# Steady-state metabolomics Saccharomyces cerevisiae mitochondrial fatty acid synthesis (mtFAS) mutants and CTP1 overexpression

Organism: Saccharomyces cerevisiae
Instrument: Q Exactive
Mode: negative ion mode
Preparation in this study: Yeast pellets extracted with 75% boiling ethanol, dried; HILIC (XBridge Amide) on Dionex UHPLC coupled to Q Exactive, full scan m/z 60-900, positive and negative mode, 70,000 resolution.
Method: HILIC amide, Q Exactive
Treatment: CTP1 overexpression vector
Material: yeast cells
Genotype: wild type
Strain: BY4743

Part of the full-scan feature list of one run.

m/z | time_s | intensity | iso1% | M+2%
131.037 | 587 | 5.4e6 | - | -
146.073 | 587 | 4.1e6 | 10 | -
134.895 | 588 | 6.1e6 | - | -
134.062 | 588 | 3.6e6 | - | -
344.099 | 588 | 3.3e6 | 14 | -
398.019 | 589 | 6.2e6 | - | -
175.062 | 589 | 1.4e7 | 7 | 3
336.067 | 589 | 8.9e6 | - | -
134.895 | 589 | 7.3e6 | - | -
116.036 | 589 | 3.5e6 | - | -
131.035 | 590 | 4.8e6 | - | -
335.074 | 590 | 4.3e6 | - | -
109.041 | 591 | 1.2e7 | - | -
120.057 | 591 | 1.1e7 | - | -
171.068 | 591 | 1.0e7 | - | -
159.068 | 591 | 6.2e6 | - | -
173.084 | 591 | 3.2e6 | - | -
134.895 | 593 | 1.0e7 | - | -
109.041 | 594 | 1.2e7 | - | -
109.041 | 596 | 1.1e7 | - | -
134.895 | 596 | 6.8e6 | - | -
361.089 | 597 | 1.2e7 | - | -
83.025 | 597 | 8.6e6 | - | -
109.041 | 597 | 1.2e7 | - | -
417.152 | 597 | 1.0e7 | - | -
147.030 | 599 | 9.6e6 | - | -
115.921 | 599 | 4.7e6 | - | -
116.072 | 600 | 9.4e6 | - | -
134.895 | 600 | 8.9e6 | - | -
82.030 | 600 | 3.0e6 | - | -
109.041 | 600 | 1.1e7 | - | -
83.025 | 600 | 7.7e6 | - | -
292.140 | 600 | 4.8e6 | - | -
202.109 | 600 | 3.5e6 | - | -
404.105 | 600 | 3.3e6 | - | -
278.124 | 600 | 3.2e6 | - | -
259.091 | 600 | 5.9e6 | 12 | -
293.029 | 600 | 5.8e6 | - | -
412.087 | 600 | 5.4e6 | 17 | 35
758.047 | 600 | 4.1e6 | - | -
134.895 | 601 | 4.9e6 | - | -
115.921 | 601 | 4.4e6 | - | -
119.055 | 603 | 9.7e6 | - | -
147.030 | 603 | 8.2e6 | - | -
134.895 | 603 | 7.1e6 | - | -
115.921 | 603 | 5.7e6 | - | -
298.114 | 603 | 4.0e6 | - | -
278.124 | 603 | 3.0e6 | - | -
109.041 | 603 | 1.2e7 | - | -
120.057 | 603 | 8.7e6 | - | -
133.052 | 603 | 4.6e6 | - | -
186.079 | 603 | 4.0e6 | - | -
156.057 | 603 | 3.9e6 | - | -
187.063 | 603 | 3.8e6 | - | -
183.068 | 603 | 3.3e6 | - | -
132.057 | 604 | 1.5e7 | 8 | -
130.041 | 604 | 1.5e7 | - | -
157.052 | 604 | 9.4e6 | - | -
116.026 | 604 | 4.7e6 | - | -
198.079 | 604 | 3.6e6 | - | -
210.079 | 604 | 2.9e6 | - | -
134.895 | 604 | 7.6e6 | - | -
115.921 | 604 | 6.6e6 | - | -
292.140 | 604 | 4.4e6 | 16 | -
155.976 | 604 | 4.0e6 | - | -
278.125 | 604 | 3.7e6 | - | -
174.041 | 604 | 3.2e6 | - | -
215.033 | 604 | 3.2e6 | - | -
275.089 | 605 | 3.5e6 | - | -
83.025 | 605 | 8.4e6 | - | -
134.895 | 606 | 7.0e6 | - | -
120.057 | 606 | 8.7e6 | - | -
133.041 | 606 | 3.4e6 | - | -
109.041 | 608 | 1.2e7 | - | -
292.140 | 608 | 4.3e6 | - | -
758.047 | 608 | 4.2e6 | - | -
232.083 | 608 | 3.2e6 | - | -
134.895 | 608 | 7.6e6 | - | -
115.921 | 608 | 5.5e6 | - | -
281.107 | 609 | 3.2e6 | - | -
134.895 | 610 | 6.2e6 | - | -
107.026 | 610 | 4.1e6 | - | -
109.041 | 612 | 1.3e7 | - | -
83.025 | 612 | 9.3e6 | - | -
109.041 | 612 | 1.1e7 | - | -
134.895 | 613 | 1.1e7 | - | -
292.140 | 613 | 4.0e6 | - | -
261.073 | 613 | 3.6e6 | - | -
136.892 | 613 | 3.0e6 | - | -
134.895 | 615 | 8.3e6 | - | -
120.057 | 618 | 9.6e6 | - | -
130.051 | 619 | 3.0e6 | - | -
134.895 | 620 | 5.8e6 | - | -
147.068 | 620 | 4.1e6 | - | -
89.015 | 621 | 3.3e6 | - | -
287.054 | 622 | 7.6e6 | 9 | -
109.041 | 622 | 1.3e7 | - | -
92.026 | 622 | 4.7e6 | - | -
82.030 | 622 | 3.2e6 | - | -
134.895 | 624 | 6.7e6 | - | -
83.025 | 624 | 7.8e6 | 6 | -
242.080 | 625 | 6.6e6 | 7 | -
292.140 | 625 | 3.1e6 | 13 | -
109.041 | 628 | 1.2e7 | - | -
131.037 | 630 | 6.0e6 | - | -
404.105 | 630 | 3.1e6 | - | -
292.140 | 630 | 3.6e6 | - | -
134.895 | 631 | 9.2e6 | - | -
83.025 | 631 | 8.7e6 | 4 | -
134.895 | 632 | 1.1e7 | - | -
292.104 | 632 | 4.6e6 | - | -
292.140 | 632 | 3.8e6 | - | -
136.892 | 632 | 3.2e6 | - | -
404.105 | 632 | 3.0e6 | - | -
131.037 | 633 | 5.9e6 | - | -
122.036 | 635 | 6.0e6 | - | -
109.041 | 635 | 1.4e7 | 7 | -
175.062 | 635 | 1.1e7 | 8 | -
83.025 | 635 | 9.7e6 | - | -
134.895 | 635 | 7.1e6 | - | -
131.037 | 635 | 6.0e6 | - | -
121.041 | 635 | 4.0e6 | 7 | -
164.039 | 637 | 1.0e7 | 10 | 6
134.895 | 638 | 7.8e6 | - | -
109.041 | 638 | 1.1e7 | - | -
131.037 | 639 | 6.7e6 | - | -
134.895 | 639 | 4.6e6 | - | -
133.019 | 639 | 5.9e6 | - | -
134.018 | 639 | 3.3e6 | - | -
131.037 | 640 | 5.3e6 | - | -
696.145 | 641 | 4.6e6 | - | -
134.018 | 641 | 4.7e6 | - | -
131.037 | 642 | 6.1e6 | 8 | -
131.037 | 644 | 6.3e6 | - | -
130.041 | 646 | 1.1e7 | 8 | -
120.057 | 646 | 8.6e6 | - | -
131.037 | 646 | 7.1e6 | - | -
159.068 | 646 | 5.0e6 | - | -
144.057 | 646 | 4.6e6 | - | -
128.040 | 646 | 7.4e6 | - | -
337.023 | 647 | 4.7e6 | - | -
438.071 | 647 | 4.2e6 | - | -
290.982 | 647 | 3.7e6 | - | -
308.992 | 647 | 3.6e6 | - | -
245.971 | 647 | 3.0e6 | - | -
109.041 | 649 | 1.1e7 | - | -
107.037 | 649 | 8.4e6 | 5 | -
131.037 | 649 | 6.6e6 | - | -
148.052 | 649 | 6.0e6 | - | -
107.045 | 649 | 4.0e6 | - | -
85.005 | 649 | 4.2e6 | - | -
183.971 | 649 | 1.3e7 | - | -
488.163 | 649 | 7.3e6 | - | -
195.051 | 649 | 6.6e6 | - | -
337.023 | 649 | 5.1e6 | - | -
115.921 | 649 | 4.4e6 | - | -
245.971 | 649 | 4.3e6 | - | -
438.071 | 649 | 4.3e6 | - | -
146.052 | 649 | 3.3e6 | - | -
308.992 | 649 | 3.0e6 | - | -
297.022 | 649 | 3.0e6 | - | -
190.072 | 650 | 1.4e7 | - | -
183.971 | 650 | 1.2e7 | - | -
115.921 | 650 | 5.4e6 | - | -
146.052 | 650 | 4.5e6 | - | -
438.071 | 650 | 3.9e6 | - | -
337.024 | 650 | 3.8e6 | - | -
100.934 | 650 | 3.7e6 | - | -
245.971 | 650 | 3.6e6 | - | -
113.025 | 651 | 1.0e7 | - | -
130.041 | 651 | 8.2e6 | - | -
148.052 | 651 | 5.0e6 | - | -
83.025 | 652 | 5.0e6 | - | -
190.072 | 652 | 1.2e7 | - | -
183.971 | 652 | 8.6e6 | - | -
488.163 | 652 | 5.7e6 | 18 | -
116.072 | 652 | 4.3e6 | - | -
115.921 | 652 | 4.1e6 | - | -
100.934 | 652 | 3.2e6 | - | -
315.081 | 653 | 9.5e6 | - | -
665.121 | 654 | 3.8e6 | - | -
130.042 | 654 | 8.5e6 | - | -
125.036 | 654 | 3.9e6 | - | -
131.037 | 654 | 5.7e6 | 7 | -
664.118 | 654 | 1.4e7 | - | -
438.071 | 654 | 6.3e6 | 21 | -
337.024 | 654 | 3.6e6 | - | -
113.025 | 655 | 8.7e6 | - | -
146.041 | 656 | 6.5e6 | - | -
113.025 | 656 | 9.7e6 | - | -
83.025 | 656 | 5.8e6 | - | -
107.037 | 657 | 5.3e6 | - | -
146.066 | 657 | 4.7e6 | - | -
130.042 | 657 | 8.6e6 | - | -
146.041 | 657 | 8.2e6 | - | -
107.037 | 657 | 7.3e6 | - | -
131.037 | 657 | 5.4e6 | - | -
102.058 | 658 | 9.4e6 | - | -
131.047 | 658 | 3.8e6 | - | -
83.025 | 659 | 6.2e6 | - | -
